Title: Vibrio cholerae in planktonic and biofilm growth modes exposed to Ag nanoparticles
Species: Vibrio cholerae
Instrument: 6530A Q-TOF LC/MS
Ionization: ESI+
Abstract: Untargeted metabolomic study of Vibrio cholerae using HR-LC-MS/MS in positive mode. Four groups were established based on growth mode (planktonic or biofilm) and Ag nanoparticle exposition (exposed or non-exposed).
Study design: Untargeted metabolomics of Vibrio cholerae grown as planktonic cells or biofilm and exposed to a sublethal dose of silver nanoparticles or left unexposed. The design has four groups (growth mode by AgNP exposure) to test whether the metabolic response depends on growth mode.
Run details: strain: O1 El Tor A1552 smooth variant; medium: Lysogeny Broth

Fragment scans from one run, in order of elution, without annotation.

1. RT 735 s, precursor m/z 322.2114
106.0830 / 21
115.0396 / 37
123.1079 / 18
145.0445 / 100
159.0640 / 46
202.1050 / 77
313.3229 / 16

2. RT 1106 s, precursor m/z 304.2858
60.0415 / 9
69.0679 / 11
88.0743 / 15
102.0926 / 21
118.0921 / 32
286.2740 / 100
290.0048 / 5
304.2815 / 67

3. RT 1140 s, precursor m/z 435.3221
71.0116 / 19
88.0697 / 9
95.0786 / 15
153.1231 / 18
356.2664 / 4
435.3253 / 100

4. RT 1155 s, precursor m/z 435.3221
184.1244 / 13
355.2704 / 11
373.2914 / 6
374.2779 / 7
435.3189 / 100

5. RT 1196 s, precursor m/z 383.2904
67.0503 / 10
83.0799 / 7
119.0954 / 10
133.1053 / 10
154.1506 / 11
154.1727 / 5
166.1544 / 8
168.1487 / 8
171.1048 / 10
182.1499 / 9
196.1731 / 100
210.1877 / 29
213.1931 / 24
348.2608 / 8

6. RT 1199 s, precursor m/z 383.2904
57.0755 / 4
95.0897 / 4
135.0785 / 12
145.0951 / 22
185.1052 / 10
196.1692 / 100
210.1029 / 3
213.1324 / 13
213.1917 / 13
213.9765 / 3

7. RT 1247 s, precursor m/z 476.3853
83.0872 / 9
181.1628 / 7
221.9594 / 14
398.3209 / 12
432.3656 / 4
442.2555 / 26
476.3855 / 100

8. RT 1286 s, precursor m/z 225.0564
55.0541 / 9
118.9936 / 11
135.0118 / 17
151.0423 / 4
191.9097 / 4
192.9954 / 19
207.0290 / 32
209.0285 / 100

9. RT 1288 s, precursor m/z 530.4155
83.0855 / 13
86.0959 / 4
96.0831 / 17
106.0874 / 100
187.1489 / 13
194.1619 / 4
196.1721 / 11
210.0329 / 9
210.1777 / 10
227.2105 / 5
389.3191 / 11

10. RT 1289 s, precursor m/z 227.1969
55.0552 / 19
67.0553 / 7
81.0647 / 8
82.0766 / 18
83.0835 / 10
95.0821 / 11
96.0848 / 15
97.1043 / 4
98.1032 / 11
107.0832 / 4
112.0612 / 8
121.1036 / 9
124.1160 / 8
125.0986 / 4
126.0933 / 6
163.1497 / 9
164.1455 / 5
210.1848 / 100

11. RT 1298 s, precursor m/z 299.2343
72.0433 / 100
81.0657 / 30
83.0839 / 14
210.1816 / 16
217.1521 / 11
271.2495 / 6
282.1953 / 6

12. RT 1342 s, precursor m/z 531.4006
55.0511 / 5
71.0889 / 6
76.0377 / 100
83.0822 / 4
181.1584 / 3
194.1876 / 25
222.1759 / 9
240.2015 / 13
